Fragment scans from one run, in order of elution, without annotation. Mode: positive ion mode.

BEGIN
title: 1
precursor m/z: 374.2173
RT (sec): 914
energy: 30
	(55.556;50)
	(68.143;58)
	(88.112;100)
	(89.065;64)
	(157.603;63)
	(312.054;56)
END

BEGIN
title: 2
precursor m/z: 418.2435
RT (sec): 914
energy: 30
	(59.532;71)
	(79.568;89)
	(88.112;100)
	(92.270;75)
	(115.321;91)
	(131.679;83)
	(160.753;96)
	(180.475;79)
	(188.800;77)
	(272.322;89)
END

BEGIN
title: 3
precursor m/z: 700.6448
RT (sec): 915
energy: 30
	(113.060;100)
	(161.446;62)
	(206.582;72)
	(677.369;68)
END

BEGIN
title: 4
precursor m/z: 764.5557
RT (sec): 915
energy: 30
	(102.127;17)
	(120.965;3)
	(164.007;5)
	(176.006;3)
	(184.053;5)
	(184.073;100)
	(185.077;20)
	(186.079;6)
	(601.556;6)
	(721.519;5)
	(764.565;4)
END

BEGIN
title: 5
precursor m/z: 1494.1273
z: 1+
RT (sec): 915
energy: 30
	(184.073;100)
	(601.556;8)
	(731.729;5)
END

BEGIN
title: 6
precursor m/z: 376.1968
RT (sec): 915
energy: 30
	(88.113;75)
	(113.059;100)
	(149.833;70)
	(276.232;75)
	(334.904;89)
END

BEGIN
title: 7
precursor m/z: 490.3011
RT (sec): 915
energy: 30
	(57.070;53)
	(61.971;39)
	(69.070;50)
	(84.111;40)
	(88.112;57)
	(94.102;41)
	(97.101;100)
	(111.117;55)
	(280.719;44)
END

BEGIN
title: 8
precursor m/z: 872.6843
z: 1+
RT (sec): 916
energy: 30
	(184.073;100)
	(814.630;7)
END

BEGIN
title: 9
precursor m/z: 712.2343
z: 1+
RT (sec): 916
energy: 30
	(111.621;94)
	(138.601;81)
	(193.592;92)
	(250.255;100)
	(610.877;80)
END

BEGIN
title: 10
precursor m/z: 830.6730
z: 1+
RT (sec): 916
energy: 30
	(89.965;8)
	(98.332;8)
	(178.676;8)
	(184.073;100)
	(744.658;9)
END

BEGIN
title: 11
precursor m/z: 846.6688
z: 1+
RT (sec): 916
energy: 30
	(184.073;100)
	(788.614;7)
END

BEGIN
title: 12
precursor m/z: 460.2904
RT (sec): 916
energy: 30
	(94.949;68)
	(144.034;61)
	(159.065;100)
	(160.928;70)
	(277.783;66)
	(383.315;93)
END

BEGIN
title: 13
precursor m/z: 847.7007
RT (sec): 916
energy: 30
	(184.073;100)
	(185.077;8)
	(789.626;9)
END

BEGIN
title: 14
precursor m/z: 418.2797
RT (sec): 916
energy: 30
	(67.899;87)
	(72.027;87)
	(242.782;90)
	(298.279;100)
END

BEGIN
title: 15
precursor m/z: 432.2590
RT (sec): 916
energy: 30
	(57.149;64)
	(88.112;100)
	(289.962;67)
	(300.316;65)
	(307.413;63)
END

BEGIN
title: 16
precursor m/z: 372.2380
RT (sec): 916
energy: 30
	(50.488;98)
	(69.330;94)
	(78.876;97)
	(87.074;100)
END

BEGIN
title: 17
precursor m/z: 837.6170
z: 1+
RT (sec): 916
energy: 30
	(90.901;11)
	(146.982;100)
	(184.074;71)
	(190.007;13)
	(632.569;27)
	(653.548;15)
	(654.553;76)
	(778.544;38)
	(837.629;16)
END

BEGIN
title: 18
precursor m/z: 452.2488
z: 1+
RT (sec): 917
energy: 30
	(85.605;75)
	(111.820;75)
	(198.125;78)
	(200.542;87)
	(239.149;83)
	(396.135;100)
END

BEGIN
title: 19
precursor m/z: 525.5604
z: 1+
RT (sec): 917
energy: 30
	(89.060;100)
	(133.086;80)
	(246.471;34)
	(414.203;34)
END

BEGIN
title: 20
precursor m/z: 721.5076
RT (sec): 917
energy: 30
	(193.823;21)
	(579.538;52)
	(579.642;24)
	(580.535;100)
END

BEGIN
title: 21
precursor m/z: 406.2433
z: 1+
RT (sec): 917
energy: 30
	(60.916;89)
	(99.451;99)
	(181.055;96)
	(283.194;100)
	(293.423;96)
END

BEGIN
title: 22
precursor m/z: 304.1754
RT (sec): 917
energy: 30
	(184.493;92)
	(241.246;100)
	(253.910;97)
END

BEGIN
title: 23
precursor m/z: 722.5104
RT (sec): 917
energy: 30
	(78.684;86)
	(79.510;93)
	(90.331;100)
	(97.428;87)
	(191.698;85)
	(316.000;77)
END

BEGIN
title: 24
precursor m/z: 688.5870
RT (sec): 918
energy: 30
	(73.047;59)
	(84.062;34)
	(89.060;59)
	(101.050;38)
	(133.086;86)
	(177.861;37)
	(259.275;36)
	(343.018;48)
	(357.069;45)
	(358.067;54)
	(361.026;100)
	(362.029;58)
	(431.084;48)
END

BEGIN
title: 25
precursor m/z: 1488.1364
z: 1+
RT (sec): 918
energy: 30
	(184.073;12)
	(209.930;11)
	(326.322;9)
	(339.825;11)
	(399.928;10)
	(426.866;11)
	(589.553;69)
	(617.549;100)
	(618.560;11)
	(745.321;9)
	(1186.894;12)
END

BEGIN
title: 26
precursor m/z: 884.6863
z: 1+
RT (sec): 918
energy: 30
	(165.090;19)
	(184.073;100)
	(269.340;22)
	(285.903;21)
	(572.383;21)
END

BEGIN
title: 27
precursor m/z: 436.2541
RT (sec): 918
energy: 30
	(50.594;28)
	(56.129;31)
	(64.004;31)
	(100.306;31)
	(149.023;100)
END

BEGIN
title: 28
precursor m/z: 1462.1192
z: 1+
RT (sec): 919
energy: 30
	(159.807;10)
	(184.073;20)
	(277.698;9)
	(381.870;12)
	(407.103;10)
	(564.538;10)
	(589.554;18)
	(590.555;17)
	(591.534;100)
	(592.532;11)
	(618.554;15)
END

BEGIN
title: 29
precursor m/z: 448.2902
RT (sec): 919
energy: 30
	(64.664;49)
	(88.112;100)
	(166.905;48)
	(275.269;45)
	(278.627;49)
	(375.497;49)
END

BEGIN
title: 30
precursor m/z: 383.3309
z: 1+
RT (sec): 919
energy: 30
	(67.869;28)
	(75.514;23)
	(161.292;22)
	(175.990;25)
	(383.331;100)
END

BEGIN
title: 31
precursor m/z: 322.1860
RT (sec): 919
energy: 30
	(77.029;85)
	(103.938;81)
	(111.884;100)
	(155.980;95)
	(234.252;100)
END

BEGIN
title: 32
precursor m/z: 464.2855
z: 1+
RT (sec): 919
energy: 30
	(51.876;85)
	(56.821;100)
	(59.271;89)
	(91.938;97)
END

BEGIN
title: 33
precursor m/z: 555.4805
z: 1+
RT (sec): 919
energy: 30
	(89.060;100)
	(133.086;94)
	(177.114;45)
	(202.258;47)
	(277.300;40)
	(280.181;36)
END

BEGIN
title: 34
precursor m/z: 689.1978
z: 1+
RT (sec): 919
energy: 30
	(89.060;100)
	(102.049;47)
	(133.086;65)
	(373.826;46)
	(473.384;46)
END

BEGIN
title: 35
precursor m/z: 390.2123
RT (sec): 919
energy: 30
	(57.070;14)
	(71.086;15)
	(90.077;7)
	(149.023;100)
END

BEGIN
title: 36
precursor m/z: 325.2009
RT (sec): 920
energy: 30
	(50.888;100)
	(96.757;87)
	(98.231;90)
END

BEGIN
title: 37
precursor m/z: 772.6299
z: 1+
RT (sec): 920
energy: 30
	(184.073;100)
	(236.237;7)
	(238.253;8)
	(250.253;41)
	(268.263;4)
	(562.551;3)
	(574.557;12)
	(592.568;3)
END

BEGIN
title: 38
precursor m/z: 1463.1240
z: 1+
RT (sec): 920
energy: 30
	(184.074;5)
	(335.408;4)
	(363.728;4)
	(591.535;100)
	(592.543;11)
	(631.502;4)
END

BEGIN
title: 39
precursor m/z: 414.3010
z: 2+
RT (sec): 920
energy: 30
	(87.213;86)
	(89.047;80)
	(98.936;80)
	(98.963;87)
	(103.752;97)
	(105.048;86)
	(109.881;86)
	(111.203;89)
	(115.001;84)
	(121.012;80)
	(131.208;86)
	(142.185;78)
	(147.350;78)
	(154.198;81)
	(159.121;100)
	(159.781;81)
	(164.091;85)
	(184.958;85)
	(196.074;85)
	(208.908;99)
	(214.919;77)
	(222.865;90)
	(259.756;83)
	(267.971;86)
	(327.223;78)
	(364.215;86)
	(366.576;81)
	(388.390;92)
	(487.622;83)
	(493.254;89)
	(495.507;93)
	(552.228;80)
	(664.508;78)
	(666.831;94)
	(708.159;88)
	(797.186;77)
END

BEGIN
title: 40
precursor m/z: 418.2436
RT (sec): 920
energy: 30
	(54.116;67)
	(66.916;100)
	(120.575;81)
	(155.281;65)
	(211.660;80)
	(402.678;77)
END

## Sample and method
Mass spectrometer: Thermo Orbitrap ID-X Tribrid
Run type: pooled QC
Method: positive mode lipidomics, C18
Sample: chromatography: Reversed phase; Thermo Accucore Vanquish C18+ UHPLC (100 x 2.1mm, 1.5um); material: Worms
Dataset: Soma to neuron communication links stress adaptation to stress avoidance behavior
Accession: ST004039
